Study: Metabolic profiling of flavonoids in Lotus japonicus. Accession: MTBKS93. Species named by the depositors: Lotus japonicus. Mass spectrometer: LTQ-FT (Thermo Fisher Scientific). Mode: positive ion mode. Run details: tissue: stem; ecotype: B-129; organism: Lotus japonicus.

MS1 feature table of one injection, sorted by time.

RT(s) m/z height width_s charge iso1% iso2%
2137 540.2437 3.1e4 9 1 28 -
2137 1058.4219 2.7e4 7 1 55 29
2137 341.1381 1.4e4 11 1 29 -
2137 545.1991 1.3e4 10 1 28 -
2137 269.1154 1.1e4 9 2 23 -
2137 438.1428 1.0e4 11 - - -
2138 308.0005 2.0e4 8 - - -
2138 251.5957 1.9e4 9 2 26 -
2138 1129.4737 1.1e4 11 1 71 26
2138 699.2797 9.3e3 5 - - -
2138 629.1206 8.2e3 9 - - -
2139 538.2180 2.4e4 9 1 25 -
2139 340.5848 1.5e4 9 2 40 -
2139 269.1142 1.3e4 9 2 20 -
2139 509.1797 8.7e3 8 - - -
2140 1223.3407 9.4e3 7 1 63 -
2141 340.5832 1.8e4 10 2 32 -
2141 249.2059 1.7e4 10 - - -
2141 640.2234 1.3e4 13 1 37 -
2141 340.5800 8.2e3 9 2 71 -
2142 899.2940 1.9e4 8 1 48 -
2142 703.1477 3.2e4 11 1 36 -
2142 595.1655 2.9e4 15 1 31 -
2142 645.1787 1.1e4 7 1 28 -
2143 605.1863 1.1e4 23 1 43 -
2143 670.2344 8.3e3 7 - - -
2145 379.0998 3.1e4 11 1 19 -
2145 482.2593 2.2e4 10 1 29 -
2145 561.8393 1.4e4 79 2 66 -
2145 374.1396 8.4e3 11 - - -
2146 308.0004 1.9e4 9 - - -
2146 811.9185 1.5e4 93 - - -
2146 569.3202 9.5e3 9 2 58 -
2147 249.2058 1.5e4 14 - - -
2148 235.1803 2.7e4 23 1 14 -
2148 594.1815 8.8e3 16 1 26 -
2150 271.1878 3.1e4 20 1 15 -
2154 308.0005 1.7e4 11 - - -
2154 760.3019 1.6e4 9 1 32 -
2154 611.2332 1.6e4 8 1 36 -
2154 540.9466 1.3e4 43 - - -
2154 765.2570 1.2e4 8 1 40 -
2155 1019.4000 2.5e4 6 1 47 14
2155 533.2015 2.0e4 9 - - -
2156 568.2386 2.5e4 9 1 31 -
2156 573.1940 1.7e4 9 1 29 -
2160 321.1080 1.7e4 10 1 17 -
2160 309.9975 1.7e4 7 - - -
2160 413.6307 9.9e3 9 2 26 -
2160 433.1127 8.2e3 11 - - -
2161 540.6121 1.4e4 51 - - -
2161 1033.4161 9.1e3 8 1 70 -
2163 271.1878 2.7e4 8 - - -
2164 1126.6854 1.0e4 75 - - -
2165 235.1803 2.3e4 10 1 16 -
2165 249.2058 1.6e4 9 - - -
2166 645.2431 1.8e4 9 1 29 -
2167 711.1762 1.5e4 8 1 42 -
2167 575.1755 8.5e3 11 1 48 -
2168 611.1603 8.4e3 18 - - -
2169 249.2058 1.5e4 5 - - -
2169 879.2517 1.4e4 10 1 58 -
2170 271.1878 2.6e4 10 - - -
2170 235.1803 2.4e4 8 - - -
2171 565.1547 2.3e4 8 1 32 -
2171 308.0005 1.9e4 12 - - -
2171 252.0863 1.2e4 5 - - -
2171 594.1814 8.4e3 19 - - -
2172 1127.3332 8.9e3 10 1 56 -
2175 431.1886 1.3e4 10 - - -
2175 810.8928 1.0e4 134 2 51 -
2175 405.2080 9.0e3 15 - - -
2176 426.2333 1.3e4 9 1 18 -
2178 519.2410 2.6e4 12 1 27 -
2178 827.2361 9.4e3 8 1 32 -
2179 304.6418 8.6e3 11 2 45 -
2180 271.1878 2.5e4 8 - - -
2180 308.0005 1.7e4 6 - - -
2181 376.0379 3.3e4 9 - - -
2182 349.0892 1.5e4 11 - - -
2182 487.2148 9.5e3 15 - - -
2183 685.1100 1.6e4 13 - - -
2183 687.1072 1.0e4 11 1 45 -
2183 691.1541 1.0e4 8 1 34 -
2183 642.1700 8.3e3 10 - - -
2184 707.1267 2.3e4 8 1 32 -
2184 677.1161 2.3e4 12 1 29 -
2184 715.1205 1.8e4 10 1 28 57
2184 741.2723 1.8e4 9 1 63 -
2184 494.1255 1.5e4 11 2 50 -
2184 677.1652 1.4e4 9 1 25 -
2184 661.1437 1.4e4 12 - - -
2184 611.2871 1.3e4 25 - - -
2184 706.1187 1.1e4 9 - - -
2184 672.1806 9.9e3 9 2 93 -
2184 736.3169 8.5e3 10 1 33 -
2185 657.1754 1.5e4 8 2 75 -
2185 1019.2651 1.2e4 10 1 71 -
2185 509.1309 1.2e4 8 2 47 -
2185 647.1546 1.0e4 7 - - -
2185 697.1713 1.0e4 9 1 39 -
2186 308.0004 1.8e4 6 - - -
2186 645.1786 1.7e4 11 1 35 -
2186 615.1679 1.5e4 11 1 24 -
2186 987.2428 1.4e4 9 1 48 -
2186 675.1890 1.3e4 9 1 30 -
2186 314.1232 9.9e3 11 - - -
2186 1017.2531 9.7e3 9 - - -
2187 396.1499 1.0e4 10 - - -
2187 676.1084 8.9e3 8 - - -
2187 956.3381 8.8e3 14 1 53 -
2188 319.0787 1.8e4 13 - - -
2188 610.2127 1.3e4 11 1 33 -
2188 479.1202 1.1e4 9 2 56 -
2188 405.2078 8.9e3 20 - - -
2188 957.2323 8.8e3 11 - - -
2189 297.0965 1.6e4 5 - - -
2190 309.9975 2.0e4 30 - - -
2190 603.2985 9.0e3 11 - - -
2191 681.1657 1.1e4 6 - - -
2191 631.1332 9.8e3 10 - - -
2191 1028.3677 8.2e3 13 - - -
2192 609.1812 1.9e4 9 1 39 -
2192 647.1055 1.3e4 9 - - -
2192 655.0994 8.8e3 9 - - -
2193 297.0968 2.1e4 7 1 21 -
2194 473.1804 1.8e4 9 - - -
2194 662.1311 1.0e4 7 2 57 -
2195 845.1214 2.0e4 7 1 42 -
2195 829.1492 1.9e4 8 1 45 -
2195 1027.3638 1.4e4 13 - - -
2195 695.2474 9.0e3 8 - - -
2195 813.1844 8.8e3 8 - - -
2195 1323.2527 8.4e3 6 - - -
2196 505.6011 2.6e4 7 2 47 -
2196 235.1803 2.3e4 21 - - -
2196 853.1153 1.7e4 8 1 45 51
2196 333.0562 1.7e4 6 1 18 -
2196 249.2058 1.6e4 7 - - -
2196 1008.1912 1.3e4 5 2 131 -
2196 1055.1276 1.3e4 6 - - -
2196 258.5477 1.3e4 10 - - -
2196 495.1337 8.2e3 9 - - -
2197 1051.1319 3.5e4 6 1 42 47
2197 989.2184 2.8e4 7 1 41 -
2197 514.0866 2.6e4 6 2 40 -
2197 517.0858 2.5e4 10 - - -
2197 1103.3856 1.6e4 9 1 91 -
2197 248.0562 1.4e4 6 - - -
2197 533.0692 1.4e4 9 - - -
2197 659.2590 1.3e4 9 1 44 -
2197 505.5939 1.1e4 7 2 50 -
2197 258.5490 9.9e3 8 - - -
2198 1050.2200 1.6e4 4 2 88 -
2199 1127.1952 3.6e4 5 1 58 20
2199 1073.2763 2.7e4 6 1 49 -
2199 803.1681 2.2e4 5 2 79 -
2199 1135.1892 2.2e4 5 1 66 57
2200 1092.7500 1.7e4 4 - - -
2200 845.1969 1.6e4 4 - - -
2200 1134.7792 1.1e4 5 - - -
2200 1095.2170 1.1e4 6 1 52 -
2201 887.7273 1.5e4 13 - - -
2201 861.2447 1.4e4 9 1 50 -
2201 287.0537 8.4e3 6 - - -
2201 1465.8898 1.6e4 11 - - -
2202 820.9792 1.3e4 9 - - -
2202 1219.2463 8.5e3 11 - - -
2203 579.1935 2.7e4 6 1 41 15
2203 287.0549 2.5e4 8 - - -
2203 271.1880 1.9e4 11 - - -
2203 380.0321 1.7e4 15 - - -
2203 1177.3097 1.2e4 8 - - -
2203 249.2059 1.1e4 6 - - -
2203 311.9947 1.0e4 24 - - -
2204 216.5547 2.2e4 10 2 29 -
2204 1163.4012 1.7e4 9 1 56 -
2204 589.6595 1.1e4 12 2 58 -
2204 217.0577 8.5e3 10 - - -
2205 457.2409 3.0e4 8 1 32 -
2205 308.0007 2.6e4 19 - - -
2205 362.6152 2.3e4 11 2 39 -
2205 309.9977 2.2e4 17 - - -
2205 290.5892 1.6e4 13 - - -
2205 362.6116 1.2e4 11 2 73 -
2205 480.9837 1.1e4 18 - - -
2206 433.1018 1.6e4 13 - - -
2206 478.9865 1.4e4 10 - - -
2207 887.2258 1.8e4 11 - - -
2207 579.2068 1.0e4 12 - - -
2207 1325.3713 9.3e3 9 - - -
2207 377.0414 8.9e3 18 - - -
2208 1303.3917 1.6e4 9 - - -
2208 1176.3077 1.2e4 11 2 114 -
2208 290.0933 8.7e3 12 - - -
2209 579.2023 1.6e4 10 - - -
2210 271.1879 2.1e4 6 - - -
2210 1211.2538 9.0e3 14 - - -
2211 1134.7814 9.8e3 6 2 116 -
2212 818.9816 3.0e4 26 1 40 -
2212 817.9886 2.0e4 23 - - -
2212 815.9913 2.0e4 22 - - -
2212 787.2287 1.5e4 7 - - -
2212 641.1563 1.2e4 6 - - -
2212 813.9938 9.1e3 11 - - -
2213 1073.2757 2.8e4 11 1 54 -
2213 845.1966 1.7e4 8 2 94 -
2213 547.6303 9.9e3 11 2 51 -
2214 1127.1951 3.2e4 10 - - -
2214 1136.1923 1.7e4 9 1 112 71
2214 1093.2524 1.3e4 8 - - -
2214 657.1658 8.6e3 5 - - -
2214 247.5610 8.2e3 11 - - -
2215 812.9905 2.4e4 24 - - -
2215 1092.2491 1.4e4 8 2 119 -
2216 248.0582 3.2e4 10 - - -
2216 505.5942 1.1e4 9 2 46 -
2216 989.2186 1.1e4 9 - - -
2216 533.0690 9.0e3 10 - - -
2216 1339.3011 8.6e3 7 2 114 -
2217 803.1682 2.8e4 9 2 72 -
2217 1135.1895 2.6e4 11 - - -
2217 1043.1379 2.5e4 8 1 55 -
2217 1050.2208 2.4e4 8 2 81 -
2217 1051.1319 2.1e4 8 1 55 65
2217 1008.1923 1.7e4 6 2 62 -
2217 1128.1991 1.6e4 10 1 45 -
2217 1139.1876 1.4e4 9 - - -
2217 672.1329 1.0e4 26 - - -
2218 761.1395 3.0e4 8 2 63 -
2218 514.0868 2.2e4 8 2 46 -
2218 505.6014 2.1e4 9 2 46 -
2218 734.2797 1.9e4 8 - - -
2218 1103.3857 1.7e4 10 1 60 -
2218 556.1154 1.4e4 12 2 54 -
2218 1055.1283 8.9e3 6 - - -
2221 721.2332 1.3e4 8 1 39 -
2221 309.9975 2.2e4 21 - - -
2221 811.9188 1.4e4 37 - - -
2223 271.1878 3.0e4 13 - - -
2224 611.2331 1.5e4 8 - - -
2224 679.2203 1.0e4 9 - - -
2224 633.2148 9.4e3 8 - - -
2225 674.2651 1.0e4 8 - - -
2227 308.0005 2.1e4 32 - - -
2227 444.2226 1.7e4 9 1 23 -
2228 271.1877 2.8e4 5 1 15 -
2228 800.2601 2.6e4 10 1 38 -
2228 581.1498 2.5e4 9 1 33 -
2228 805.2155 1.7e4 9 1 35 -
2232 652.2807 1.5e4 11 1 28 -
2233 271.1878 3.2e4 17 - - -
2233 540.6120 1.3e4 19 3 64 -
2234 249.2058 1.9e4 31 - - -
2234 319.0446 8.9e3 8 - - -
2235 465.0950 1.5e4 7 - - -
2235 304.6404 9.5e3 33 2 36 -
2235 860.2812 8.1e3 9 - - -
2236 413.2170 1.3e4 8 1 21 -
2236 578.1502 1.0e4 12 - - -
2236 435.1987 1.0e4 8 - - -
2236 319.0450 9.8e3 7 - - -
2237 603.2983 1.7e4 8 1 25 -
2239 611.2872 8.8e3 38 - - -
2239 405.2076 8.5e3 31 2 35 -
2241 561.8393 1.3e4 32 - - -
2241 1124.6361 1.1e4 34 - - -
2242 617.2777 3.2e4 9 1 33 -
2242 612.3224 3.2e4 9 1 30 -
2242 449.1077 2.0e4 9 1 25 -
2242 518.2131 1.2e4 10 - - -
2242 640.2233 1.1e4 13 1 30 -
2243 378.1355 8.9e3 9 2 29 -
2244 309.9976 1.9e4 14 - - -
2244 232.5524 1.5e4 4 - - -
2244 637.2701 8.8e3 9 - - -
2244 1347.5145 8.5e3 6 1 75 -
2245 589.1913 2.6e4 9 1 34 -
2245 354.1758 1.2e4 8 - - -
2245 378.1373 1.2e4 6 - - -
2246 360.6174 2.4e4 7 2 35 -
2246 559.1808 2.4e4 8 1 25 -
2246 360.6142 1.1e4 10 2 35 -
2246 361.1187 9.5e3 7 - - -
2247 233.0548 1.7e4 5 - - -
2247 1241.2855 1.0e4 6 1 76 -
2247 1257.2562 8.8e3 6 1 64 -
2248 484.0761 2.1e4 9 2 43 -
2248 1203.3382 2.1e4 7 1 62 -
2248 304.0530 2.0e4 4 - - -
2248 1074.3793 1.0e4 8 - - -
2249 818.9815 3.0e4 35 1 33 -
2249 235.1803 2.9e4 14 1 13 -
2249 930.2009 2.0e4 15 - - -
2249 1185.3285 1.5e4 7 1 71 -
2249 953.1537 1.4e4 8 - - -
2249 813.9940 1.0e4 7 - - -
2249 1181.2210 9.2e3 7 - - -
2249 359.1311 8.7e3 11 - - -
2250 468.1099 2.1e4 29 - - -
2250 891.2338 1.3e4 5 - - -
2255 243.5418 8.7e3 25 2 39 -
2257 812.9902 2.4e4 21 - - -
2259 487.0765 2.2e4 24 - - -
2259 817.9881 1.9e4 32 - - -
2259 475.5842 1.3e4 19 2 53 -
2259 748.2955 1.0e4 7 - - -
2259 243.5431 8.8e3 16 2 42 -
2259 243.5435 8.8e3 15 2 42 -
2260 475.5906 2.8e4 21 2 45 -
2260 995.1061 2.0e4 11 1 65 -
2260 1180.7194 1.8e4 11 1 38 -
2260 1073.3751 1.6e4 8 - - -
2260 249.2059 1.6e4 17 - - -
2260 1412.2641 1.2e4 10 - - -
2260 983.0825 9.6e3 10 1 45 -
2260 820.9780 9.4e3 19 1 40 -
2260 1417.2497 9.2e3 17 1 79 -
2260 991.0776 8.6e3 11 - - -
2260 676.1283 8.4e3 6 - - -
2261 503.0584 1.3e4 39 - - -
2261 990.1114 1.2e4 15 - - -
2261 1447.2104 1.1e4 16 1 79 54
2261 672.1327 9.2e3 10 - - -
2261 317.0642 8.2e3 16 3 45 -
2262 480.9836 1.5e4 30 - - -
2263 235.1803 2.9e4 9 - - -
2263 271.1878 1.8e4 10 - - -
2265 466.0933 2.5e4 29 - - -
2265 465.1204 1.3e4 32 1 33 -
2266 465.1125 3.2e4 26 - - -
2266 478.9864 1.2e4 13 - - -
2267 482.9812 8.7e3 23 - - -
2268 309.9975 2.1e4 15 - - -
2270 465.1226 1.2e4 29 - - -
2273 309.9975 2.2e4 11 - - -
2274 433.1128 1.8e4 12 1 47 -
2274 420.6385 1.7e4 12 2 30 -
2274 421.1410 8.2e3 11 - - -
2275 420.6339 8.8e3 10 2 68 -
2276 249.2058 1.7e4 7 - - -
2276 674.1303 1.6e4 11 - - -
2276 1447.2112 1.6e4 10 - - -
2276 717.1268 1.5e4 13 2 43 -
2276 1180.2178 1.5e4 9 2 120 -
2276 672.1327 1.2e4 12 1 41 -
2276 791.1034 9.4e3 10 - - -
2276 967.1548 8.1e3 32 - - -
2277 994.1097 2.1e4 9 - - -
2277 487.0765 1.8e4 11 1 29 -
2277 612.3223 1.4e4 8 - - -
2277 617.2778 1.2e4 7 - - -
2277 475.5844 9.8e3 17 2 60 -
2277 587.2377 9.0e3 8 - - -
2278 484.0760 3.5e4 9 2 33 -
2278 864.2607 1.8e4 12 1 13 -
2278 1073.3744 1.5e4 11 - - -
2279 271.1877 3.1e4 8 1 19 -
2279 769.2446 9.9e3 10 - - -
2280 668.3004 1.4e4 11 - - -
2280 1074.3783 1.1e4 10 - - -
2282 309.9976 2.0e4 11 - - -
2282 249.2056 1.5e4 5 - - -
2283 1123.2890 8.6e3 8 1 53 -
2286 271.1878 3.0e4 10 - - -
2286 540.6120 1.1e4 43 - - -
2287 659.1943 2.4e4 11 - - -
2287 503.2486 2.1e4 7 1 26 -
2287 525.2304 1.7e4 8 1 22 -
2287 1095.2575 8.2e3 8 - - -
2288 631.1629 2.3e4 8 1 30 -
2288 626.2077 9.0e3 7 1 34 -
2288 609.1814 8.3e3 8 1 28 -
2290 579.1705 1.1e4 39 1 32 -
2291 596.1971 1.4e4 9 1 38 -
2291 540.9466 1.1e4 41 - - -
2292 271.1878 3.3e4 17 - - -
2292 308.0005 2.3e4 47 1 19 90
2292 601.1524 9.9e3 8 - - -
2295 235.1803 2.5e4 16 - - -
2296 804.2674 1.0e4 10 1 53 -
2296 1125.6828 3.7e4 52 - - -
2297 561.8393 1.5e4 48 - - -
2297 624.1920 1.2e4 13 - - -
2298 1123.6321 1.9e4 51 - - -
2298 249.2058 1.6e4 13 - - -
2299 341.1382 2.1e4 10 1 24 -
2299 1063.3764 1.9e4 7 1 65 21
2299 598.2488 8.8e3 8 - - -
2301 933.4081 9.3e3 7 1 40 -
2301 1007.2773 8.2e3 10 1 65 -
2302 1124.6363 1.2e4 53 - - -
2303 376.0379 3.5e4 15 - - -
2303 308.0004 2.2e4 11 - - -
2306 249.2058 1.7e4 10 - - -
2306 581.1132 1.1e4 11 - - -
2307 665.2812 1.3e4 9 1 36 -
2307 1126.6861 1.0e4 44 - - -
2307 955.3979 8.9e3 6 - - -
2307 423.0896 8.2e3 8 - - -
